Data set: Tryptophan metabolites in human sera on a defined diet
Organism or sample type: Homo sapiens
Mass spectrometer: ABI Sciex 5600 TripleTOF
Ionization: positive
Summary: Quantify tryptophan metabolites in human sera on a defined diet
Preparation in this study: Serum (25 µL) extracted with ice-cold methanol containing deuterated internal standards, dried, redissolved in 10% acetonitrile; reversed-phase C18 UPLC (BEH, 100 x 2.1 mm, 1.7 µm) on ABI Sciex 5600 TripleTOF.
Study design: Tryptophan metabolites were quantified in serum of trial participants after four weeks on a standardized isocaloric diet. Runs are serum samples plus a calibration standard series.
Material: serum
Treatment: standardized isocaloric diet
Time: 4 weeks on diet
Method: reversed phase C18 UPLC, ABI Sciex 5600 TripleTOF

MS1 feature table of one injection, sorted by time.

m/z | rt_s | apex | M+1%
239.263 | 90 | 1.9e2 | -
200.096 | 90 | 1.8e2 | -
135.088 | 90 | 1.7e2 | -
183.132 | 90 | 1.6e2 | -
385.350 | 90 | 1.6e2 | -
155.194 | 90 | 1.6e2 | -
140.000 | 90 | 1.6e2 | -
158.095 | 90 | 1.5e2 | -
270.308 | 90 | 1.4e2 | -
170.098 | 90 | 1.4e2 | -
129.982 | 90 | 1.4e2 | -
282.309 | 90 | 1.3e2 | -
281.084 | 90 | 1.3e2 | -
369.356 | 90 | 1.3e2 | -
127.159 | 90 | 1.2e2 | -
114.065 | 90 | 1.1e2 | -
155.124 | 90 | 1.1e2 | -
109.074 | 90 | 1.1e2 | -
100.940 | 90 | 8.9e1 | -
90.954 | 90 | 8.8e1 | -
130.085 | 90 | 6.9e1 | -
157.079 | 90 | 6.2e1 | -
200.151 | 90 | 4.7e1 | -
174.128 | 90 | 4.4e1 | -
55.937 | 92 | 2.2e2 | -
59.052 | 92 | 1.8e2 | -
71.934 | 92 | 1.7e2 | -
128.078 | 92 | 1.3e2 | -
128.982 | 92 | 1.2e2 | -
156.081 | 92 | 1.0e2 | -
104.079 | 92 | 6.7e1 | -
99.976 | 94 | 3.4e2 | -
145.968 | 94 | 3.2e2 | -
55.011 | 94 | 3.0e2 | -
219.199 | 94 | 3.0e2 | -
194.139 | 94 | 3.0e2 | -
271.296 | 94 | 2.9e2 | -
167.933 | 94 | 2.1e2 | -
107.959 | 94 | 2.1e2 | -
161.027 | 94 | 2.1e2 | -
135.058 | 94 | 2.1e2 | -
180.119 | 94 | 2.0e2 | -
153.106 | 94 | 2.0e2 | -
203.010 | 94 | 1.8e2 | -
135.129 | 94 | 1.8e2 | -
110.019 | 94 | 1.7e2 | -
144.972 | 94 | 1.7e2 | -
172.995 | 94 | 1.7e2 | -
99.052 | 94 | 1.5e2 | -
141.082 | 94 | 1.5e2 | -
172.113 | 94 | 1.3e2 | -
124.049 | 94 | 1.3e2 | -
123.128 | 94 | 1.3e2 | -
242.280 | 94 | 1.2e2 | -
200.092 | 94 | 1.1e2 | -
161.076 | 94 | 9.7e1 | -
125.977 | 94 | 8.6e1 | -
241.909 | 94 | 7.9e1 | -
88.082 | 94 | 7.2e1 | -
73.950 | 97 | 1.2e2 | -
100.965 | 99 | 1.8e2 | -
116.080 | 99 | 1.7e2 | -
101.972 | 99 | 1.4e2 | -
154.981 | 99 | 9.1e1 | -
90.514 | 99 | 8.3e1 | -
101.031 | 99 | 7.7e1 | -
151.937 | 99 | 7.6e1 | -
121.112 | 99 | 7.2e1 | -
100.048 | 99 | 7.0e1 | -
102.021 | 99 | 5.5e1 | -
202.162 | 99 | 5.2e1 | -
276.175 | 101 | 3.3e2 | -
156.981 | 101 | 2.8e2 | -
128.962 | 101 | 2.4e2 | -
236.965 | 101 | 2.2e2 | -
110.969 | 101 | 1.0e2 | -
122.974 | 101 | 6.2e1 | -
98.992 | 104 | 1.9e2 | -
142.979 | 104 | 1.5e2 | -
172.147 | 104 | 1.3e2 | -
139.124 | 104 | 1.2e2 | -
185.111 | 104 | 1.2e2 | -
95.093 | 104 | 8.7e1 | -
229.170 | 104 | 8.0e1 | -
105.078 | 104 | 4.6e1 | -
199.126 | 104 | 4.2e1 | -
107.058 | 106 | 4.6e1 | -
171.096 | 108 | 2.0e2 | -
235.193 | 108 | 1.8e2 | -
125.108 | 108 | 1.2e2 | -
179.125 | 108 | 1.1e2 | -
103.047 | 108 | 9.7e1 | -
109.038 | 108 | 9.5e1 | -
169.211 | 108 | 7.9e1 | -
100.120 | 108 | 5.7e1 | -
125.996 | 108 | 3.9e1 | -
136.034 | 108 | 3.6e1 | -
90.061 | 111 | 7.0e1 | -
125.034 | 111 | 4.3e1 | -
105.042 | 111 | 3.1e1 | -
153.080 | 113 | 3.5e2 | -
249.217 | 113 | 2.0e2 | -
122.108 | 113 | 1.8e2 | -
93.078 | 113 | 1.5e2 | -
87.050 | 113 | 1.2e2 | -
173.148 | 113 | 1.2e2 | -
157.100 | 113 | 1.1e2 | -
155.194 | 113 | 1.0e2 | -
152.124 | 113 | 8.8e1 | -
128.118 | 113 | 8.1e1 | -
85.107 | 115 | 8.7e1 | -
152.085 | 115 | 7.9e1 | -
175.130 | 115 | 7.4e1 | -
161.110 | 115 | 6.0e1 | -
137.109 | 115 | 4.6e1 | -
181.142 | 115 | 4.0e1 | -
154.143 | 115 | 3.6e1 | -
134.083 | 115 | 2.9e1 | -
140.106 | 117 | 3.2e2 | -
100.084 | 117 | 2.6e2 | -
466.505 | 117 | 2.1e2 | -
383.340 | 117 | 1.7e2 | -
107.915 | 117 | 1.7e2 | -
219.127 | 117 | 1.6e2 | -
226.286 | 117 | 1.2e2 | -
234.117 | 117 | 1.2e2 | -
257.277 | 117 | 1.1e2 | -
255.261 | 117 | 1.1e2 | -
168.082 | 117 | 1.1e2 | -
159.060 | 117 | 1.1e2 | -
285.856 | 117 | 1.0e2 | -
176.945 | 117 | 1.0e2 | -
188.147 | 117 | 8.9e1 | -
142.100 | 117 | 8.0e1 | -
115.049 | 117 | 7.0e1 | -
95.057 | 117 | 5.6e1 | -
184.153 | 117 | 5.4e1 | -
92.910 | 117 | 3.8e1 | -
163.056 | 117 | 3.0e1 | -
231.202 | 120 | 3.6e2 | -
131.941 | 120 | 2.9e2 | -
135.938 | 120 | 1.9e2 | -
111.054 | 120 | 1.2e2 | -
96.052 | 120 | 1.0e2 | -
253.209 | 120 | 9.7e1 | -
107.094 | 120 | 7.2e1 | -
111.090 | 120 | 5.5e1 | -
131.061 | 120 | 3.1e1 | -
158.035 | 122 | 3.0e2 | -
221.177 | 122 | 2.5e2 | -
112.085 | 122 | 2.5e2 | -
369.359 | 122 | 2.4e2 | -
151.124 | 122 | 2.3e2 | -
98.992 | 122 | 2.1e2 | -
464.493 | 122 | 2.0e2 | -
313.179 | 122 | 1.9e2 | -
279.191 | 122 | 1.8e2 | -
372.144 | 122 | 1.7e2 | -
367.343 | 122 | 1.7e2 | -
192.053 | 122 | 1.5e2 | -
175.995 | 122 | 1.5e2 | -
227.163 | 122 | 1.5e2 | -
218.129 | 122 | 1.3e2 | -
126.980 | 122 | 1.3e2 | -
213.147 | 122 | 1.2e2 | -
177.072 | 122 | 1.1e2 | -
230.126 | 122 | 1.1e2 | -
148.109 | 122 | 1.0e2 | -
159.132 | 122 | 1.0e2 | -
130.134 | 122 | 8.3e1 | -
175.134 | 122 | 8.1e1 | -
97.110 | 122 | 7.5e1 | -
169.140 | 122 | 5.9e1 | -
373.318 | 122 | 5.9e1 | -
61.043 | 124 | 2.8e2 | -
75.049 | 124 | 5.9e1 | -
76.045 | 124 | 4.0e1 | -
83.066 | 124 | 4.0e1 | -
69.022 | 124 | 3.4e1 | -
465.501 | 127 | 3.5e2 | -
159.978 | 127 | 3.5e2 | -
135.958 | 127 | 3.4e2 | -
171.168 | 127 | 2.6e2 | -
142.063 | 127 | 2.3e2 | -
129.065 | 127 | 1.9e2 | -
183.096 | 127 | 1.8e2 | -
69.998 | 127 | 1.6e2 | -
226.936 | 127 | 1.5e2 | -
87.951 | 127 | 1.4e2 | -
98.069 | 127 | 1.3e2 | -
153.142 | 127 | 1.2e2 | -
113.069 | 127 | 1.0e2 | -
108.091 | 127 | 1.0e2 | -
182.099 | 127 | 8.8e1 | -
69.038 | 127 | 8.1e1 | -
355.113 | 129 | 1.4e2 | -
172.994 | 129 | 9.9e1 | -
163.092 | 129 | 9.1e1 | -
184.904 | 129 | 7.7e1 | -
241.911 | 129 | 5.9e1 | -
167.052 | 129 | 4.4e1 | -
56.015 | 131 | 4.7e1 | -
159.059 | 131 | 4.2e1 | -
89.066 | 131 | 3.2e1 | -
107.058 | 136 | 3.1e2 | -
79.060 | 136 | 1.4e2 | -
143.095 | 136 | 6.4e1 | -
132.976 | 136 | 5.4e1 | -
57.073 | 136 | 4.2e1 | -
125.071 | 136 | 4.0e1 | -
81.039 | 136 | 3.7e1 | -
190.953 | 138 | 2.5e2 | -
369.360 | 138 | 2.4e2 | -
384.349 | 138 | 2.4e2 | -
91.061 | 138 | 2.1e2 | -
232.205 | 138 | 1.8e2 | -
118.948 | 138 | 1.7e2 | -
119.099 | 138 | 1.7e2 | -
275.919 | 138 | 1.6e2 | -
185.114 | 138 | 1.3e2 | -
93.077 | 138 | 1.3e2 | -
185.004 | 138 | 9.7e1 | -
293.888 | 138 | 9.1e1 | -
127.063 | 138 | 8.5e1 | -
157.081 | 138 | 8.4e1 | -
126.980 | 140 | 1.7e2 | -
137.078 | 140 | 7.5e1 | -
158.017 | 140 | 4.0e1 | -
68.998 | 140 | 3.9e1 | -
145.115 | 140 | 3.8e1 | -
160.980 | 143 | 8.3e1 | -
215.994 | 145 | 6.2e1 | -
179.125 | 145 | 5.0e1 | -
146.072 | 145 | 3.9e1 | -
213.944 | 147 | 1.4e2 | -
163.127 | 147 | 1.3e2 | -
102.022 | 147 | 1.1e2 | -
172.150 | 147 | 1.0e2 | -
199.127 | 147 | 7.7e1 | -
136.035 | 147 | 7.2e1 | -
131.130 | 147 | 6.2e1 | -
139.089 | 150 | 1.3e2 | -
167.087 | 150 | 6.9e1 | -
140.081 | 150 | 5.0e1 | -
130.020 | 150 | 4.5e1 | -
156.981 | 152 | 2.5e2 | -
156.118 | 152 | 1.9e2 | -
195.140 | 152 | 1.6e2 | -
367.341 | 152 | 1.6e2 | -
110.970 | 152 | 1.3e2 | -
153.107 | 152 | 1.1e2 | -
165.108 | 152 | 8.6e1 | -
211.132 | 152 | 8.5e1 | -
99.124 | 152 | 8.3e1 | -
234.118 | 152 | 8.3e1 | -
100.120 | 152 | 7.9e1 | -
143.947 | 152 | 7.0e1 | -
143.004 | 152 | 7.0e1 | -
109.074 | 152 | 6.9e1 | -
184.150 | 152 | 6.7e1 | -
219.920 | 152 | 6.2e1 | -
151.937 | 152 | 6.1e1 | -
157.113 | 152 | 5.2e1 | -
243.906 | 152 | 5.2e1 | -
147.057 | 152 | 4.5e1 | -
188.111 | 154 | 7.4e1 | -
181.115 | 154 | 5.6e1 | -
69.038 | 154 | 3.6e1 | -
157.982 | 157 | 3.7e2 | -
110.069 | 157 | 3.3e2 | -
162.013 | 157 | 3.0e2 | -
341.134 | 157 | 3.0e2 | -
205.109 | 157 | 2.8e2 | -
173.096 | 157 | 2.8e2 | -
351.343 | 157 | 2.3e2 | -
144.116 | 157 | 2.2e2 | -
141.081 | 157 | 2.2e2 | -
199.191 | 157 | 2.2e2 | -
172.114 | 157 | 2.1e2 | -
355.107 | 157 | 2.0e2 | -
182.981 | 157 | 1.9e2 | -
225.983 | 157 | 1.8e2 | -
194.138 | 157 | 1.8e2 | -
135.958 | 157 | 1.8e2 | -
113.117 | 157 | 1.6e2 | -
110.018 | 157 | 1.6e2 | -
277.248 | 157 | 1.6e2 | -
115.951 | 157 | 1.6e2 | -
235.194 | 157 | 1.5e2 | -
118.133 | 157 | 1.5e2 | -
101.973 | 157 | 1.4e2 | -
129.983 | 157 | 1.4e2 | -
224.094 | 157 | 1.4e2 | -
218.887 | 157 | 1.4e2 | -
111.053 | 157 | 1.3e2 | -
282.311 | 157 | 1.3e2 | -
191.955 | 157 | 1.3e2 | -
175.131 | 157 | 1.2e2 | -
174.129 | 157 | 1.2e2 | -
243.996 | 157 | 1.2e2 | -
154.101 | 157 | 1.1e2 | -
218.950 | 157 | 1.1e2 | -
201.980 | 157 | 1.1e2 | -
113.142 | 157 | 1.1e2 | -
125.997 | 157 | 1.0e2 | -
223.930 | 157 | 1.0e2 | -
107.094 | 157 | 1.0e2 | -
178.140 | 157 | 1.0e2 | -
100.940 | 157 | 9.2e1 | -
111.971 | 157 | 8.1e1 | -
170.133 | 157 | 8.0e1 | -
163.955 | 157 | 7.9e1 | -
161.113 | 157 | 7.7e1 | -
155.193 | 157 | 7.6e1 | -
257.276 | 157 | 7.3e1 | -
95.057 | 157 | 6.7e1 | -
185.207 | 157 | 6.2e1 | -
100.049 | 157 | 6.1e1 | -
180.129 | 157 | 4.1e1 | -
145.968 | 159 | 2.3e2 | -
205.107 | 159 | 1.5e2 | -
262.886 | 159 | 8.8e1 | -
180.120 | 159 | 5.1e1 | -
202.128 | 159 | 5.0e1 | -
88.083 | 159 | 4.3e1 | -
85.080 | 159 | 3.9e1 | -
133.114 | 159 | 3.2e1 | -
111.090 | 159 | 3.0e1 | -
371.360 | 161 | 3.5e2 | -
94.972 | 161 | 3.1e2 | -
234.008 | 161 | 2.8e2 | -
141.177 | 161 | 2.2e2 | -
237.965 | 161 | 2.1e2 | -
85.034 | 161 | 1.7e2 | -
109.111 | 161 | 1.7e2 | -
116.081 | 161 | 1.5e2 | -
140.000 | 161 | 1.4e2 | -
84.085 | 161 | 1.3e2 | -
245.125 | 163 | 3.3e1 | -
67.027 | 163 | 3.3e1 | -
253.208 | 166 | 1.7e2 | -
155.123 | 166 | 5.5e1 | -
139.977 | 166 | 5.2e1 | -
81.944 | 166 | 3.8e1 | -
100.083 | 168 | 3.0e2 | -
169.114 | 168 | 1.3e2 | -
177.073 | 168 | 4.1e1 | -
167.934 | 170 | 2.0e2 | -
258.916 | 170 | 1.4e2 | -
101.067 | 170 | 1.3e2 | -
159.129 | 170 | 8.1e1 | -
137.108 | 170 | 6.1e1 | -
155.017 | 170 | 6.0e1 | -
246.887 | 170 | 4.0e1 | -
157.100 | 173 | 4.7e1 | -
79.004 | 173 | 3.4e1 | -
335.164 | 175 | 3.5e2 | -
130.061 | 175 | 3.0e2 | -
143.048 | 175 | 2.5e2 | -
131.981 | 175 | 2.5e2 | -
142.101 | 175 | 2.3e2 | -
156.114 | 175 | 2.1e2 | -
138.994 | 175 | 1.9e2 | -
281.079 | 175 | 1.7e2 | -
279.192 | 175 | 1.7e2 | -
90.954 | 175 | 1.7e2 | -
385.356 | 175 | 1.7e2 | -
163.092 | 175 | 1.5e2 | -
133.941 | 175 | 1.3e2 | -
234.116 | 175 | 1.3e2 | -
243.911 | 175 | 1.2e2 | -
185.110 | 175 | 1.1e2 | -
121.039 | 175 | 9.4e1 | -
116.984 | 175 | 8.0e1 | -
158.018 | 175 | 7.2e1 | -
141.103 | 175 | 6.8e1 | -
123.127 | 175 | 5.7e1 | -
147.963 | 175 | 5.6e1 | -
105.078 | 175 | 4.7e1 | -
102.962 | 175 | 4.6e1 | -
53.016 | 177 | 2.7e2 | -
138.067 | 177 | 5.9e1 | -
140.975 | 177 | 4.6e1 | -
172.009 | 180 | 1.1e2 | -
184.117 | 182 | 7.2e1 | -
125.977 | 182 | 5.1e1 | -
105.042 | 182 | 2.9e1 | -
341.133 | 184 | 2.0e2 | -
165.080 | 184 | 1.7e2 | -
127.087 | 184 | 1.6e2 | -
187.079 | 184 | 1.3e2 | -
160.111 | 184 | 1.1e2 | -
115.063 | 184 | 1.0e2 | -
133.039 | 184 | 9.4e1 | -
121.111 | 184 | 8.0e1 | -
74.943 | 184 | 6.4e1 | -
83.066 | 184 | 6.3e1 | -
143.947 | 184 | 5.4e1 | -
212.117 | 184 | 4.8e1 | -
150.091 | 184 | 4.5e1 | -
